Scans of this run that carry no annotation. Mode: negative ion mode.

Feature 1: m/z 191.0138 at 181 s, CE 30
Peak m/z: 109.0300,108.0212
Intensity: 100.0,85.1

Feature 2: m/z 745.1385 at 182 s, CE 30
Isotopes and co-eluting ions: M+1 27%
Peak m/z: 391.0446,375.0711,191.0545
Intensity: 100.0,16.5,13.8

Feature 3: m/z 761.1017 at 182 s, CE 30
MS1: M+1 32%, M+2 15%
Peak m/z: 407.0099,761.0938,408.0110,553.0649,599.0658,425.0188,599.0933
Intensity: 100.0,36.8,32.2,25.1,23.7,22.3,14.6

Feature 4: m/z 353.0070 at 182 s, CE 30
Peak m/z: 191.0559,135.0447,173.0450,127.0397,179.0349,161.0244
Intensity: 100.0,6.6,4.7,3.4,2.7,2.0

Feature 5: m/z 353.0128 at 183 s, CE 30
Peak m/z: 191.0558,135.0448,173.0450,127.0393,179.0347
Intensity: 100.0,6.3,5.3,3.2,2.2

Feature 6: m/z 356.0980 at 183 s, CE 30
Peak m/z: 193.0591,194.0625,191.0554,192.0589
Intensity: 100.0,74.9,60.9,58.4

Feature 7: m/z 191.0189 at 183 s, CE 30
Peak m/z: 127.0393,109.0293,108.0211
Intensity: 100.0,99.6,88.5

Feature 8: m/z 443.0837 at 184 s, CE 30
Peak m/z: 191.0558,375.0698,179.0330
Intensity: 100.0,64.3,45.2

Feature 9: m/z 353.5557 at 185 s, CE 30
Peak m/z: 191.0560,192.0591,135.0444,173.0441,127.0400,179.0370,128.0423,174.0480
Intensity: 100.0,43.1,9.3,7.1,5.6,2.6,2.1,2.1

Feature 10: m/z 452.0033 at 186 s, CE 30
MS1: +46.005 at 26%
Peak m/z: 191.0560,233.9640,234.9706,192.0599,363.0179,361.0006
Intensity: 100.0,71.6,69.6,62.1,60.6,28.4

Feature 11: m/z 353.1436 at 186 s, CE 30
Peak m/z: 191.0559,135.0446,173.0452,127.0396,161.0242,179.0344
Intensity: 100.0,6.8,4.5,3.6,2.1,2.1

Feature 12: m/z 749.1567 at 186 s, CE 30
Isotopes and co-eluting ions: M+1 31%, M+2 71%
Peak m/z: 375.0693
Intensity: 100.0

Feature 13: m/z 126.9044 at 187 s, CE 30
Peak m/z: 126.9038
Intensity: 100.0

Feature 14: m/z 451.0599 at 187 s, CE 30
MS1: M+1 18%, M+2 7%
Peak m/z: 191.0555,173.0437,135.0426
Intensity: 100.0,3.9,3.5

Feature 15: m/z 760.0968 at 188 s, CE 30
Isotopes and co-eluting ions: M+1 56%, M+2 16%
Peak m/z: 598.0654,407.0071,408.0146,553.0637,760.0956,362.0110,425.0145,552.0632,364.0254,476.3774
Intensity: 100.0,98.2,69.5,67.7,61.3,28.8,26.9,17.4,14.9,5.6

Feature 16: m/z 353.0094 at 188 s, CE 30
Peak m/z: 191.0559,135.0446,173.0449,127.0396,179.0345
Intensity: 100.0,6.6,5.1,4.0,2.3

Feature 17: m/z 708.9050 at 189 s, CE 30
Peak m/z: 191.0561,192.0592,193.0600,353.0884,355.0930,354.0910,179.0345,173.0466,174.0476,175.0495
Intensity: 100.0,37.1,23.1,18.6,18.4,17.8,8.3,6.7,3.5,2.6

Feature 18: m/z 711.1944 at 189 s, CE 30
Peak m/z: 191.0557,192.0571,193.0618
Intensity: 100.0,51.7,50.1

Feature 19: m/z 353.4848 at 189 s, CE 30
Peak m/z: 191.0560,135.0448,173.0455,127.0393,192.0597,111.0447,161.0245
Intensity: 100.0,6.9,6.4,4.8,4.1,2.3,2.1

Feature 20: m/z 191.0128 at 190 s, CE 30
Peak m/z: 109.0282,108.0203
Intensity: 100.0,75.1

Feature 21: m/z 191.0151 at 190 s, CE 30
Peak m/z: 109.0297,108.0213,127.0395,149.0804
Intensity: 100.0,62.7,44.2,12.7

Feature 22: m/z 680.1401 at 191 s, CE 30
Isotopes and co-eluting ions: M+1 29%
Peak m/z: 407.0418,488.0750,294.0688
Intensity: 100.0,28.2,23.4

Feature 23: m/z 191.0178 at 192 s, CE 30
Peak m/z: 109.0294,127.0406,111.0460
Intensity: 100.0,96.1,49.5

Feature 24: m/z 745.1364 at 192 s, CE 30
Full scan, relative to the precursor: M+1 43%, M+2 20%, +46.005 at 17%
Peak m/z: 391.0444,375.0725,191.0555
Intensity: 100.0,11.7,7.9

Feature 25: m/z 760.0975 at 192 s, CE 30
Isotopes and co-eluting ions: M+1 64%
Peak m/z: 598.0633,407.0066,408.0172,760.0995,553.0676,362.0105,275.9743,714.0833,346.3922,364.0261
Intensity: 100.0,70.0,50.8,46.5,39.0,12.6,11.8,9.4,6.2,5.8

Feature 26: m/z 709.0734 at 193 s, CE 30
Peak m/z: 191.0559,192.0594,193.0610,355.0930,353.0875,354.0923,173.0455,179.0353,174.0499,175.0489
Intensity: 100.0,32.6,24.8,18.8,17.7,14.7,9.3,4.8,2.3,2.1

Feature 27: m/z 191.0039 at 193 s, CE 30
Peak m/z: 109.0294,127.0387,108.0209
Intensity: 100.0,60.0,38.0

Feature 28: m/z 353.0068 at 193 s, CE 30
Peak m/z: 191.0559,135.0447,173.0451,127.0396,179.0347
Intensity: 100.0,8.6,5.6,3.6,2.6

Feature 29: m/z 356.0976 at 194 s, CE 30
Peak m/z: 193.0608,194.0644,191.0543,192.0590
Intensity: 100.0,67.9,55.5,49.6

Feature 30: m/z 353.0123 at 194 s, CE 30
Peak m/z: 191.0560,135.0447,173.0454,127.0393,179.0348,161.0244
Intensity: 100.0,8.4,5.5,3.8,2.9,2.1

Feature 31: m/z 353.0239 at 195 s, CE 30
Peak m/z: 191.0559,135.0447,173.0451,127.0398,179.0345
Intensity: 100.0,8.6,5.8,3.9,3.0

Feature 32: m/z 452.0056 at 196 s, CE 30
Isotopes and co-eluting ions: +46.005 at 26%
Peak m/z: 191.0560,363.0182,234.9691,250.9648,192.0591,247.9767,217.9653
Intensity: 100.0,65.0,49.9,46.5,31.5,27.5,15.8

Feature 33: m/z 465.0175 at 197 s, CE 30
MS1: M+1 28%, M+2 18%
Peak m/z: 191.0555,192.9960,110.9748
Intensity: 100.0,32.2,16.9

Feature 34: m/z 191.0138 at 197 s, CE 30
Peak m/z: 108.0202,109.0291,127.0388
Intensity: 100.0,62.1,48.9

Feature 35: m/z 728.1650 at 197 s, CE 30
Peak m/z: 191.0555,353.0920,192.0592,346.0524,354.0926,381.0908
Intensity: 100.0,44.3,32.0,18.7,14.6,12.5

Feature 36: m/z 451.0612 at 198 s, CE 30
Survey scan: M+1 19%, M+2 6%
Peak m/z: 191.0558,173.0472,278.0295,260.9686
Intensity: 100.0,4.6,3.0,2.7

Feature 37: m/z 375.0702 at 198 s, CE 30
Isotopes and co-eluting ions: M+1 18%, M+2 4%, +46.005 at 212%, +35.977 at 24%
Peak m/z: 179.0353,135.0450,201.0171,157.0266,375.0659
Intensity: 100.0,99.0,98.4,86.9,61.9

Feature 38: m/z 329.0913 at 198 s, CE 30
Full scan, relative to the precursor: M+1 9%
Peak m/z: 329.0913
Intensity: 100.0

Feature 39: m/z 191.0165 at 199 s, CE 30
Peak m/z: 109.0292
Intensity: 100.0

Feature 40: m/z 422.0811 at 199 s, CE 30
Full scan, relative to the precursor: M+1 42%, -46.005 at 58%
Peak m/z: 376.0724,180.0385,179.0356,135.0444,161.0222,192.0602,136.0478,191.0517
Intensity: 100.0,28.4,17.1,12.2,8.8,8.8,8.6,6.6

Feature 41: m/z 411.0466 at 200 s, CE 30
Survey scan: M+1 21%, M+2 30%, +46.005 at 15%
Peak m/z: 375.0692,179.0340,135.0457,191.0548,201.0174
Intensity: 100.0,88.2,73.6,57.7,52.0

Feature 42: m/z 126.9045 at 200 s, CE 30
Peak m/z: 126.9042
Intensity: 100.0

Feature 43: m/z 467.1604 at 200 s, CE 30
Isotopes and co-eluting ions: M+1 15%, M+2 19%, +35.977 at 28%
Peak m/z: 467.1609,409.1231,191.0569,163.1124,194.9925
Intensity: 100.0,20.7,13.6,11.6,8.5

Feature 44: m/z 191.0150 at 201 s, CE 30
Peak m/z: 109.0298
Intensity: 100.0

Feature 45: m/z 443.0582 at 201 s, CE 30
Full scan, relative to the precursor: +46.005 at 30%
Peak m/z: 375.0716,201.0151,191.0553,161.5833
Intensity: 100.0,82.6,80.6,16.9

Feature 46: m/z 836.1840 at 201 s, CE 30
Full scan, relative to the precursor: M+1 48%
Peak m/z: 371.0210,248.9852,327.0303,836.1895
Intensity: 100.0,57.8,54.3,49.3

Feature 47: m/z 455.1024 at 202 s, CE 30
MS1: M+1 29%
Peak m/z: 414.1266
Intensity: 100.0

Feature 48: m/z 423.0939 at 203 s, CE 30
Peak m/z: 423.0970
Intensity: 100.0

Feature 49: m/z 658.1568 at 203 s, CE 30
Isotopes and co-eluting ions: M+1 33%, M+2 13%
Peak m/z: 191.0556,192.9957,211.0071,272.0912,332.0455
Intensity: 100.0,55.5,34.6,34.0,28.4

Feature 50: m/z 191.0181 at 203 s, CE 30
Peak m/z: 127.0415
Intensity: 100.0

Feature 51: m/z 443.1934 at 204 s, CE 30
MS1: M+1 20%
Peak m/z: 443.1913
Intensity: 100.0

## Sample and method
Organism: Ipomoea batatas
Instrument: Shimadzu LCMS-9030
Sample: extract: 80% methanol; strain: Atacama; method: reversed-phase C18, negative mode, Shimadzu LCMS-9030 qTOF; material: leaves; sample source: leaves Biological Replication
Data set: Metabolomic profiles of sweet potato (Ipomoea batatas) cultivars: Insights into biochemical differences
